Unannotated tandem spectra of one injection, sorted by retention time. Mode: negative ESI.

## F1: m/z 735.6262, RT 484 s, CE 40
strong (>30%): 61.9871
medium (5-30%): 301.7925 88.0027 83.0239
weak (<5%): 112.9844 68.9946

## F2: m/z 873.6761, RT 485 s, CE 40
strong (>30%): 61.9870
medium (5-30%): 813.6836 78.9578

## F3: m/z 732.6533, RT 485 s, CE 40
strong (>30%): 672.6302 59.0125
medium (5-30%): 418.4077 416.3914 301.8022 235.2051 138.0104 83.0239 80.9158
weak (<5%): 75.0174

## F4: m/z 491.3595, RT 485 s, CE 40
strong (>30%): 301.7886 198.4076 159.9262 75.8192 58.8213 58.0177

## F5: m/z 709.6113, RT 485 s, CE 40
strong (>30%): 61.9870

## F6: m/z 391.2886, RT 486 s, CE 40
strong (>30%): 59.0125
weak (<5%): 301.7910

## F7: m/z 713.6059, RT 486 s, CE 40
strong (>30%): 61.9870

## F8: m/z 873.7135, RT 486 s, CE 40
strong (>30%): 78.9578 61.9870
medium (5-30%): 813.6844 168.0420

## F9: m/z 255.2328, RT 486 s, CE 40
strong (>30%): 255.2326
weak (<5%): 155.8317

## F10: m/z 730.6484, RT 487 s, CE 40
strong (>30%): 83.0239
weak (<5%): 301.7903

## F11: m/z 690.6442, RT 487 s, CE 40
strong (>30%): 59.0125
medium (5-30%): 630.6268 301.7855

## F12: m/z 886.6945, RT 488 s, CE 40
strong (>30%): 812.6572 365.3421 337.3121 281.2491 78.9579 61.9872
medium (5-30%): 765.0781 301.7938 102.0452 82.1095

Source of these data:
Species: Homo sapiens; Rickettsia parkeri
Mass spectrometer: Thermo Q Exactive HF hybrid Orbitrap
Sample: treatment: Rickettsia parkeri infection; strain: A549; material: A549 cells; time: 4 days
Data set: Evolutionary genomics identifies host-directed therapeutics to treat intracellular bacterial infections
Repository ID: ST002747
